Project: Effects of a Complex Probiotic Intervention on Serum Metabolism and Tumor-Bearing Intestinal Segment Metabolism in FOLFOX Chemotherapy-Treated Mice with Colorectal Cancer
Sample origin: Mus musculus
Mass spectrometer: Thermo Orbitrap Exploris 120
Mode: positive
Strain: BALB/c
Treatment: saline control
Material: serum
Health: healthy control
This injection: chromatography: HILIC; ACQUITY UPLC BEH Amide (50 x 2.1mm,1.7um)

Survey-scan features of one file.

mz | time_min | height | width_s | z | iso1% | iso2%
646.912 | 3.38 | 2.6e6 | 4 | - | - | -
684.925 | 3.38 | 2.2e6 | 4 | - | - | -
403.989 | 3.38 | 1.9e6 | 3 | - | - | -
380.028 | 3.38 | 1.8e6 | 2 | - | - | -
680.874 | 3.38 | 1.8e6 | 3 | - | - | -
803.879 | 3.38 | 1.7e6 | 3 | - | - | -
639.874 | 3.38 | 1.6e6 | 3 | - | - | -
545.889 | 3.38 | 1.6e6 | 3 | - | - | -
856.861 | 3.38 | 1.6e6 | 3 | - | - | -
458.945 | 3.38 | 1.5e6 | 5 | - | - | -
692.855 | 3.38 | 1.5e6 | 4 | - | - | -
721.876 | 3.38 | 1.5e6 | 3 | - | - | -
774.858 | 3.38 | 1.5e6 | 3 | - | - | -
651.853 | 3.38 | 1.5e6 | 2 | - | - | -
598.872 | 3.38 | 1.4e6 | 3 | - | - | -
762.877 | 3.38 | 1.3e6 | 3 | - | - | -
564.909 | 3.38 | 1.2e6 | 5 | - | - | -
1020.867 | 3.38 | 1.2e6 | 3 | - | - | -
730.892 | 3.38 | 1.1e6 | 4 | - | - | -
557.870 | 3.38 | 1.1e6 | 3 | - | - | -
376.942 | 3.38 | 1.0e6 | 5 | - | - | -
812.895 | 3.38 | 1.0e6 | 3 | - | - | -
834.878 | 3.38 | 9.8e5 | 3 | - | - | -
788.933 | 3.38 | 9.7e5 | 3 | - | - | -
624.929 | 3.38 | 9.2e5 | 4 | - | - | -
575.412 | 3.38 | 8.8e5 | 3 | - | - | -
648.891 | 3.38 | 8.2e5 | 4 | - | - | -
872.921 | 3.38 | 7.9e5 | 2 | - | - | -
827.840 | 3.38 | 7.8e5 | 3 | - | - | -
894.900 | 3.38 | 7.7e5 | 3 | - | - | -
459.921 | 3.38 | 7.4e5 | 3 | - | - | -
542.927 | 3.38 | 6.5e5 | 3 | - | - | -
534.410 | 3.38 | 6.3e5 | 3 | - | - | -
460.924 | 3.38 | 5.7e5 | 4 | - | - | -
790.887 | 3.38 | 5.0e5 | 3 | - | - | -
896.879 | 3.38 | 4.9e5 | 3 | - | - | -
216.022 | 3.40 | 1.9e6 | 3 | - | - | -
422.050 | 3.40 | 1.8e6 | 2 | - | - | -
210.956 | 3.40 | 1.5e6 | 5 | - | - | -
256.014 | 3.40 | 1.3e6 | 3 | - | - | -
610.852 | 3.40 | 1.3e6 | 5 | - | - | -
463.886 | 3.40 | 1.3e6 | 3 | - | - | -
451.906 | 3.40 | 1.2e6 | 3 | - | - | -
626.884 | 3.40 | 1.1e6 | 4 | - | - | -
569.850 | 3.40 | 1.1e6 | 3 | - | - | -
475.867 | 3.40 | 1.1e6 | 3 | - | - | -
516.868 | 3.40 | 1.0e6 | 3 | - | - | -
443.981 | 3.40 | 9.4e5 | 2 | - | - | -
663.834 | 3.40 | 9.1e5 | 3 | - | - | -
279.975 | 3.40 | 7.0e5 | 3 | - | - | -
670.872 | 3.40 | 6.8e5 | 3 | - | - | -
345.947 | 3.40 | 6.7e5 | 5 | - | - | -
652.846 | 3.40 | 6.5e5 | 4 | - | - | -
708.883 | 3.40 | 6.2e5 | 3 | - | - | -
716.817 | 3.40 | 5.6e5 | 3 | - | - | -
623.823 | 3.40 | 5.2e5 | 3 | - | - | -
107.967 | 3.40 | 4.3e5 | 4 | - | - | -
216.033 | 3.41 | 2.2e6 | 2 | - | - | -
90.055 | 3.41 | 2.0e6 | 4 | - | - | -
321.997 | 3.41 | 1.9e6 | 3 | - | - | -
446.011 | 3.41 | 1.8e6 | 3 | - | - | -
387.969 | 3.41 | 1.6e6 | 2 | - | - | -
282.005 | 3.41 | 1.3e6 | 3 | - | - | -
298.036 | 3.41 | 1.3e6 | 2 | - | - | -
528.014 | 3.41 | 1.2e6 | 3 | - | - | -
544.881 | 3.41 | 1.2e6 | 5 | - | - | -
469.972 | 3.41 | 9.4e5 | 2 | - | - | -
487.847 | 3.41 | 6.3e5 | 3 | - | - | -
588.871 | 3.41 | 4.8e5 | 4 | - | - | -
732.877 | 3.41 | 4.5e5 | 3 | - | - | -
884.788 | 3.41 | 4.1e5 | 5 | - | - | -
626.911 | 3.41 | 3.2e5 | 3 | - | - | -
528.849 | 3.42 | 1.4e6 | 5 | - | - | -
400.903 | 3.42 | 1.0e6 | 5 | - | - | -
133.074 | 3.42 | 9.3e5 | 2 | - | - | -
541.819 | 3.42 | 8.2e5 | 3 | - | - | -
954.686 | 3.42 | 5.8e5 | 4 | - | - | -
932.703 | 3.42 | 5.8e5 | 3 | - | - | -
908.744 | 3.42 | 4.2e5 | 3 | - | - | -
605.792 | 3.42 | 4.2e5 | 3 | - | - | -
484.885 | 3.42 | 3.8e5 | 5 | - | - | -
566.888 | 3.42 | 3.8e5 | 4 | - | - | -
612.832 | 3.42 | 3.4e5 | 4 | - | - | -
650.873 | 3.42 | 3.3e5 | 3 | - | - | -
385.940 | 3.42 | 3.0e5 | 5 | - | - | -
667.793 | 3.42 | 2.5e5 | 3 | - | - | -
594.802 | 3.42 | 2.2e5 | 3 | - | - | -
265.111 | 3.43 | 1.2e6 | 11 | 1 | 15 | -
318.900 | 3.43 | 9.0e5 | 5 | - | - | -
506.868 | 3.43 | 4.7e5 | 4 | - | - | -
804.759 | 3.43 | 4.5e5 | 5 | 1 | 16 | -
590.850 | 3.43 | 4.4e5 | 4 | - | - | -
718.798 | 3.43 | 3.9e5 | 5 | - | - | -
144.927 | 3.43 | 3.7e5 | 12 | - | - | -
740.780 | 3.43 | 3.7e5 | 3 | - | - | -
802.780 | 3.43 | 3.4e5 | 3 | - | - | -
824.761 | 3.43 | 3.3e5 | 3 | - | - | -
650.842 | 3.43 | 2.8e5 | 4 | - | - | -
672.852 | 3.43 | 2.6e5 | 3 | - | - | -
656.802 | 3.43 | 2.6e5 | 3 | - | - | -
462.903 | 3.43 | 2.6e5 | 3 | - | - | -
568.868 | 3.43 | 2.5e5 | 4 | - | - | -
910.723 | 3.43 | 2.4e5 | 3 | - | - | -
758.814 | 3.43 | 2.4e5 | 5 | - | - | -
296.918 | 3.43 | 2.3e5 | 3 | - | - | -
208.938 | 3.43 | 2.2e5 | 4 | - | - | -
950.740 | 3.43 | 2.2e5 | 4 | - | - | -
886.764 | 3.43 | 2.2e5 | 3 | - | - | -
180.978 | 3.43 | 2.1e5 | 12 | - | - | -
709.783 | 3.43 | 2.0e5 | 3 | - | - | -
751.775 | 3.43 | 1.3e5 | 3 | - | - | -
994.703 | 3.43 | 1.3e5 | 3 | - | - | -
462.878 | 3.44 | 1.6e6 | 5 | - | - | -
176.128 | 3.44 | 1.4e6 | 4 | - | - | -
424.864 | 3.44 | 1.3e6 | 5 | - | - | -
552.810 | 3.44 | 1.2e6 | 5 | - | - | -
676.811 | 3.44 | 9.7e5 | 5 | 1 | 15 | -
530.829 | 3.44 | 8.9e5 | 5 | - | - | -
614.811 | 3.44 | 8.6e5 | 5 | 1 | 17 | -
570.847 | 3.44 | 8.2e5 | 6 | - | - | -
402.882 | 3.44 | 8.2e5 | 5 | - | - | -
698.795 | 3.44 | 7.9e5 | 5 | - | - | -
636.793 | 3.44 | 6.7e5 | 5 | 1 | 15 | -
568.842 | 3.44 | 6.4e5 | 5 | - | - | -
634.814 | 3.44 | 6.2e5 | 5 | - | - | -
782.775 | 3.44 | 6.2e5 | 5 | 1 | 19 | -
120.102 | 3.44 | 5.0e5 | 15 | - | - | -
658.775 | 3.44 | 4.9e5 | 4 | - | - | -
720.775 | 3.44 | 4.1e5 | 5 | - | - | -
125.021 | 3.44 | 4.1e5 | 3 | - | - | -
696.816 | 3.44 | 3.5e5 | 5 | - | - | -
780.802 | 3.44 | 3.2e5 | 4 | - | - | -
674.836 | 3.44 | 2.6e5 | 4 | - | - | -
252.928 | 3.44 | 2.5e5 | 5 | - | - | -
548.865 | 3.44 | 2.5e5 | 5 | - | - | -
1012.741 | 3.44 | 2.4e5 | 3 | 1 | 33 | -
603.820 | 3.44 | 2.3e5 | 3 | - | - | -
749.802 | 3.44 | 2.2e5 | 3 | - | - | -
1001.751 | 3.44 | 2.2e5 | 3 | - | - | -
864.786 | 3.44 | 2.2e5 | 3 | - | - | -
764.739 | 3.44 | 2.2e5 | 4 | - | - | -
742.757 | 3.44 | 2.1e5 | 3 | - | - | -
1034.721 | 3.44 | 2.0e5 | 3 | - | - | -
948.768 | 3.44 | 2.0e5 | 3 | - | - | -
729.792 | 3.44 | 1.8e5 | 3 | - | - | -
970.748 | 3.44 | 1.8e5 | 3 | - | - | -
1056.704 | 3.44 | 1.7e5 | 3 | - | - | -
866.760 | 3.44 | 1.7e5 | 3 | - | - | -
895.785 | 3.44 | 1.7e5 | 3 | - | - | -
441.891 | 3.44 | 1.6e5 | 5 | - | - | -
855.766 | 3.44 | 1.5e5 | 3 | - | - | -
247.004 | 3.44 | 1.2e5 | 6 | - | - | -
966.798 | 3.44 | 1.2e5 | 3 | - | - | -
1065.722 | 3.44 | 8.6e4 | 3 | - | - | -
486.839 | 3.45 | 1.4e6 | 5 | - | - | -
508.847 | 3.45 | 9.7e5 | 5 | 1 | 11 | -
592.829 | 3.45 | 9.1e5 | 5 | 1 | 15 | -
654.829 | 3.45 | 8.5e5 | 5 | 1 | 13 | -
163.110 | 3.45 | 7.2e5 | 3 | - | - | -
906.775 | 3.45 | 6.0e5 | 4 | - | - | -
486.864 | 3.45 | 5.8e5 | 5 | - | - | -
102.091 | 3.45 | 5.4e5 | 5 | - | - | -
262.981 | 3.45 | 5.4e5 | 8 | - | - | -
822.792 | 3.45 | 5.2e5 | 5 | 1 | 20 | -
760.793 | 3.45 | 4.9e5 | 4 | - | - | -
716.829 | 3.45 | 4.6e5 | 3 | - | - | -
738.812 | 3.45 | 4.5e5 | 5 | - | - | -
990.758 | 3.45 | 4.4e5 | 4 | 1 | 23 | -
319.895 | 3.45 | 4.2e5 | 12 | - | - | -
632.847 | 3.45 | 4.1e5 | 5 | - | - | -
928.755 | 3.45 | 3.8e5 | 5 | - | - | -
266.097 | 3.45 | 3.8e5 | 3 | - | - | -
800.809 | 3.45 | 3.5e5 | 4 | - | - | -
844.775 | 3.45 | 3.4e5 | 4 | - | - | -
592.803 | 3.45 | 3.4e5 | 4 | - | - | -
464.883 | 3.45 | 3.3e5 | 3 | - | - | -
968.777 | 3.45 | 3.3e5 | 3 | 1 | 23 | -
358.893 | 3.45 | 3.2e5 | 4 | - | - | -
1052.761 | 3.45 | 2.7e5 | 3 | 1 | 39 | -
833.785 | 3.45 | 2.7e5 | 4 | - | - | -
1096.721 | 3.45 | 2.7e5 | 3 | - | - | -
959.757 | 3.45 | 2.4e5 | 3 | - | - | -
531.825 | 3.45 | 2.3e5 | 4 | - | - | -
1158.724 | 3.45 | 2.1e5 | 3 | - | - | -
791.793 | 3.45 | 2.1e5 | 4 | - | - | -
937.778 | 3.45 | 2.0e5 | 3 | - | - | -
853.794 | 3.45 | 2.0e5 | 3 | - | - | -
875.775 | 3.45 | 1.9e5 | 3 | - | - | -
465.852 | 3.45 | 1.6e5 | 5 | - | - | -
917.767 | 3.45 | 1.6e5 | 3 | - | - | -
290.884 | 3.45 | 1.5e5 | 11 | - | - | -
1050.779 | 3.45 | 1.5e5 | 3 | - | - | -
1043.740 | 3.45 | 1.3e5 | 3 | - | - | -
1134.764 | 3.45 | 1.3e5 | 3 | - | - | -
160.133 | 3.45 | 1.1e5 | 6 | - | - | -
885.791 | 3.45 | 1.1e5 | 3 | - | - | -
1127.723 | 3.45 | 1.1e5 | 3 | - | - | -
979.768 | 3.45 | 9.7e4 | 3 | - | - | -
118.061 | 3.46 | 6.2e5 | 6 | - | - | -
359.888 | 3.46 | 3.6e5 | 8 | - | - | -
425.859 | 3.46 | 3.0e5 | 7 | - | - | -
1074.742 | 3.46 | 3.0e5 | 4 | - | - | -
1136.744 | 3.46 | 2.2e5 | 3 | - | - | -
1032.749 | 3.46 | 1.6e5 | 3 | - | - | -
302.974 | 3.46 | 1.4e5 | 7 | - | - | -
217.105 | 3.46 | 1.2e5 | 7 | - | - | -
398.886 | 3.46 | 1.2e5 | 3 | - | - | -
507.863 | 3.46 | 1.1e5 | 5 | - | - | -
368.946 | 3.46 | 9.3e4 | 3 | - | - | -
203.139 | 3.47 | 4.5e5 | 3 | - | - | -
356.856 | 3.47 | 1.3e5 | 11 | - | - | -
438.859 | 3.47 | 6.7e4 | 4 | - | - | -
612.183 | 3.47 | 6.2e4 | 4 | - | - | -
250.892 | 3.48 | 1.3e5 | 13 | - | - | -
396.849 | 3.48 | 7.5e4 | 7 | - | - | -
198.124 | 3.50 | 1.6e5 | 8 | - | - | -
125.082 | 3.50 | 1.6e5 | 19 | - | - | -
290.269 | 3.50 | 8.5e4 | 15 | - | - | -
184.920 | 3.50 | 5.9e4 | 14 | - | - | -
116.082 | 3.51 | 2.8e6 | 6 | 1 | 4 | -
144.102 | 3.51 | 2.6e6 | 3 | 1 | 7 | -
288.075 | 3.51 | 1.3e6 | 3 | - | - | -
130.098 | 3.51 | 1.1e6 | 15 | - | - | -
99.055 | 3.51 | 1.0e6 | 7 | - | - | -
310.057 | 3.51 | 8.3e5 | 3 | - | - | -
76.076 | 3.51 | 5.6e5 | 15 | - | - | -
332.039 | 3.51 | 5.1e5 | 3 | - | - | -
126.103 | 3.51 | 3.5e5 | 12 | - | - | -
204.123 | 3.51 | 2.9e5 | 17 | - | - | -
255.098 | 3.51 | 2.6e5 | 10 | - | - | -
85.132 | 3.51 | 2.5e5 | 16 | - | - | -
330.191 | 3.51 | 2.1e5 | 3 | - | - | -
190.098 | 3.51 | 1.2e5 | 15 | - | - | -
344.207 | 3.51 | 8.0e4 | 3 | - | - | -
132.082 | 3.51 | 7.9e4 | 5 | - | - | -
132.070 | 3.51 | 6.5e4 | 4 | - | - | -
109.076 | 3.51 | 6.0e4 | 16 | - | - | -
173.078 | 3.51 | 5.9e4 | 5 | - | - | -
173.128 | 3.51 | 5.9e4 | 3 | - | - | -
127.098 | 3.52 | 1.9e5 | 13 | - | - | -
246.134 | 3.52 | 1.8e5 | 39 | - | - | -
123.055 | 3.52 | 1.8e5 | 11 | - | - | -
203.053 | 3.52 | 1.5e5 | 6 | - | - | -
273.181 | 3.52 | 1.4e5 | 3 | - | - | -
75.055 | 3.52 | 1.4e5 | 12 | - | - | -
187.108 | 3.52 | 7.7e4 | 5 | - | - | -
129.066 | 3.53 | 2.3e6 | 4 | 1 | 5 | -
365.105 | 3.53 | 6.0e5 | 3 | - | - | -
175.108 | 3.53 | 4.5e5 | 9 | - | - | -
70.065 | 3.53 | 3.6e5 | 16 | - | - | -
197.090 | 3.53 | 1.8e5 | 10 | - | - | -
143.082 | 3.53 | 1.8e5 | 11 | - | - | -
158.013 | 3.53 | 1.5e5 | 84 | - | - | -
99.092 | 3.53 | 1.5e5 | 18 | - | - | -
261.144 | 3.53 | 1.4e5 | 6 | - | - | -
199.119 | 3.53 | 1.2e5 | 5 | - | - | -
157.097 | 3.53 | 7.8e4 | 6 | - | - | -
259.092 | 3.53 | 6.9e4 | 6 | - | - | -
170.033 | 3.53 | 5.9e4 | 6 | - | - | -
153.088 | 3.53 | 5.8e4 | 14 | - | - | -
71.060 | 3.55 | 1.5e5 | 8 | - | - | -
85.076 | 3.55 | 1.2e5 | 23 | - | - | -
158.165 | 3.55 | 8.7e4 | 16 | - | - | -
124.087 | 3.55 | 8.1e4 | 9 | - | - | -
92.037 | 3.55 | 7.1e4 | 15 | - | - | -
253.082 | 3.55 | 6.3e4 | 3 | - | - | -
156.102 | 3.56 | 4.4e5 | 3 | - | - | -
367.143 | 3.56 | 3.3e5 | 3 | - | - | -
143.118 | 3.56 | 3.3e5 | 6 | - | - | -
111.055 | 3.56 | 3.1e5 | 15 | - | - | -
143.093 | 3.56 | 2.5e5 | 13 | - | - | -
278.076 | 3.56 | 1.9e5 | 11 | - | - | -
173.071 | 3.56 | 1.4e5 | 41 | - | - | -
87.055 | 3.56 | 9.5e4 | 14 | - | - | -
180.102 | 3.56 | 8.0e4 | 8 | - | - | -
108.056 | 3.56 | 7.3e4 | 14 | - | - | -
281.150 | 3.57 | 9.9e5 | 3 | 1 | 13 | -
256.094 | 3.57 | 6.8e5 | 8 | 1 | 11 | -
190.144 | 3.57 | 3.7e5 | 5 | - | - | -
132.066 | 3.57 | 3.0e5 | 15 | - | - | -
231.145 | 3.57 | 2.2e5 | 3 | - | - | -
250.178 | 3.57 | 1.8e5 | 15 | - | - | -
302.087 | 3.57 | 1.8e5 | 3 | - | - | -
188.082 | 3.57 | 1.7e5 | 15 | - | - | -
197.103 | 3.57 | 1.7e5 | 4 | - | - | -
173.103 | 3.57 | 1.6e5 | 23 | - | - | -
406.132 | 3.57 | 1.6e5 | 2 | - | - | -
103.050 | 3.57 | 1.3e5 | 12 | - | - | -
311.160 | 3.57 | 1.2e5 | 3 | - | - | -
155.045 | 3.57 | 7.8e4 | 13 | - | - | -
316.188 | 3.57 | 6.5e4 | 13 | - | - | -
270.156 | 3.57 | 6.1e4 | 7 | - | - | -
117.066 | 3.59 | 6.8e5 | 7 | - | - | -
429.210 | 3.59 | 1.2e5 | 15 | 1 | 23 | -
194.102 | 3.59 | 9.1e4 | 4 | - | - | -
200.103 | 3.59 | 8.0e4 | 4 | - | - | -
142.086 | 3.59 | 6.8e4 | 12 | - | - | -
263.077 | 3.60 | 2.0e6 | 3 | - | - | -
160.108 | 3.60 | 1.8e6 | 3 | - | - | -
122.076 | 3.60 | 5.3e5 | 6 | - | - | -
279.051 | 3.60 | 3.8e5 | 3 | - | - | -
88.022 | 3.60 | 3.4e5 | 4 | - | - | -
170.025 | 3.60 | 3.3e5 | 4 | - | - | -
120.011 | 3.60 | 2.6e5 | 4 | - | - | -
149.042 | 3.60 | 2.5e5 | 3 | - | - | -
181.029 | 3.60 | 2.4e5 | 39 | - | - | -
121.079 | 3.60 | 2.0e5 | 6 | - | - | -
102.066 | 3.60 | 1.7e5 | 13 | - | - | -
74.006 | 3.60 | 1.5e5 | 3 | - | - | -
215.139 | 3.60 | 1.3e5 | 4 | - | - | -
185.999 | 3.60 | 1.3e5 | 3 | - | - | -
192.102 | 3.60 | 1.0e5 | 4 | - | - | -
266.173 | 3.60 | 9.4e4 | 15 | - | - | -
114.077 | 3.60 | 8.6e4 | 12 | - | - | -
198.113 | 3.60 | 7.7e4 | 5 | - | - | -
184.108 | 3.60 | 5.8e4 | 12 | - | - | -
74.096 | 3.61 | 8.2e5 | 15 | 1 | 5 | -
95.060 | 3.61 | 5.3e5 | 8 | - | - | -
140.002 | 3.61 | 4.0e5 | 41 | - | - | -
330.191 | 3.61 | 3.5e5 | 2 | - | - | -
165.051 | 3.61 | 1.7e5 | 39 | - | - | -
165.066 | 3.61 | 7.6e4 | 14 | - | - | -
275.277 | 3.61 | 7.4e4 | 15 | - | - | -
158.154 | 3.61 | 6.9e4 | 14 | - | - | -
151.062 | 3.61 | 6.5e4 | 15 | - | - | -
93.082 | 3.63 | 3.0e6 | 3 | - | - | -
92.098 | 3.63 | 2.4e6 | 3 | - | - | -
104.071 | 3.63 | 7.2e5 | 5 | - | - | -
109.102 | 3.63 | 1.9e5 | 2 | - | - | -
87.044 | 3.63 | 1.8e5 | 3 | - | - | -
86.060 | 3.63 | 1.8e5 | 6 | - | - | -
214.112 | 3.63 | 1.2e5 | 10 | - | - | -
76.039 | 3.63 | 9.8e4 | 9 | - | - | -
202.071 | 3.63 | 7.9e4 | 6 | - | - | -
164.029 | 3.63 | 7.1e4 | 14 | - | - | -
174.087 | 3.64 | 1.2e6 | 8 | 1 | 8 | -
83.060 | 3.64 | 9.7e5 | 15 | - | - | -
276.155 | 3.64 | 7.5e5 | 3 | - | - | -
203.114 | 3.64 | 4.3e5 | 8 | - | - | -
216.134 | 3.64 | 3.1e5 | 4 | - | - | -
145.109 | 3.64 | 3.0e5 | 13 | - | - | -
189.123 | 3.64 | 2.6e5 | 4 | - | - | -
157.061 | 3.64 | 1.3e5 | 7 | - | - | -
209.129 | 3.64 | 1.3e5 | 4 | - | - | -
150.058 | 3.64 | 6.4e4 | 13 | - | - | -
193.064 | 3.64 | 5.7e4 | 6 | - | - | -
241.155 | 3.65 | 2.4e6 | 4 | 1 | 12 | -
283.084 | 3.65 | 1.6e6 | 3 | - | - | -
244.075 | 3.65 | 1.1e6 | 3 | - | - | -
166.053 | 3.65 | 6.5e5 | 8 | - | - | -
261.102 | 3.65 | 5.8e5 | 3 | - | - | -
220.106 | 3.65 | 5.4e5 | 3 | - | - | -
231.170 | 3.65 | 5.3e5 | 3 | - | - | -
281.150 | 3.65 | 5.2e5 | 4 | - | - | -
299.057 | 3.65 | 3.7e5 | 3 | - | - | -
184.133 | 3.65 | 3.0e5 | 8 | - | - | -
128.082 | 3.65 | 2.0e5 | 13 | - | - | -
236.080 | 3.65 | 1.7e5 | 2 | - | - | -
302.160 | 3.65 | 1.6e5 | 5 | - | - | -
147.067 | 3.65 | 1.4e5 | 5 | - | - | -
98.071 | 3.65 | 1.3e5 | 66 | - | - | -
132.113 | 3.65 | 1.3e5 | 5 | - | - | -
131.082 | 3.65 | 9.6e4 | 13 | - | - | -
217.155 | 3.65 | 9.4e4 | 4 | - | - | -
145.097 | 3.65 | 7.7e4 | 9 | - | - | -
243.170 | 3.65 | 5.7e4 | 3 | - | - | -
279.101 | 3.65 | 5.7e4 | 5 | - | - | -
318.191 | 3.66 | 2.9e6 | 3 | 1 | 16 | -
317.179 | 3.66 | 1.3e5 | 5 | - | - | -
197.140 | 3.66 | 1.1e5 | 15 | - | - | -
106.086 | 3.66 | 1.1e5 | 14 | - | - | -
257.161 | 3.66 | 1.0e5 | 6 | - | - | -
98.060 | 3.66 | 5.7e4 | 13 | - | - | -
84.044 | 3.68 | 2.3e6 | 4 | 1 | 5 | -
171.113 | 3.68 | 1.8e5 | 3 | - | - | -
273.181 | 3.68 | 1.2e5 | 4 | - | - | -
288.087 | 3.68 | 1.2e5 | 7 | - | - | -
318.987 | 3.68 | 1.2e5 | 5 | - | - | -
166.086 | 3.68 | 1.1e5 | 13 | - | - | -
81.045 | 3.68 | 9.2e4 | 15 | - | - | -
379.008 | 3.68 | 9.2e4 | 5 | - | - | -
96.056 | 3.68 | 8.0e4 | 13 | - | - | -
170.129 | 3.68 | 6.5e4 | 13 | - | - | -
96.044 | 3.68 | 6.2e4 | 14 | - | - | -
174.128 | 3.68 | 6.1e4 | 16 | - | - | -
176.128 | 3.69 | 1.6e6 | 4 | - | - | -
120.066 | 3.69 | 1.5e6 | 13 | 1 | 5 | -
262.128 | 3.69 | 5.4e5 | 3 | - | - | -
297.144 | 3.69 | 4.3e5 | 3 | - | - | -
188.035 | 3.69 | 2.2e5 | 6 | - | - | -
186.149 | 3.69 | 1.0e5 | 5 | - | - | -
134.081 | 3.69 | 1.0e5 | 14 | - | - | -
295.025 | 3.69 | 9.9e4 | 5 | - | - | -
139.062 | 3.69 | 9.6e4 | 14 | - | - | -
273.043 | 3.69 | 8.6e4 | 5 | - | - | -
188.103 | 3.69 | 8.5e4 | 9 | - | - | -
137.107 | 3.69 | 8.3e4 | 14 | - | - | -
281.048 | 3.69 | 7.7e4 | 9 | - | - | -
188.128 | 3.69 | 7.6e4 | 15 | - | - | -
163.050 | 3.69 | 7.2e4 | 13 | - | - | -
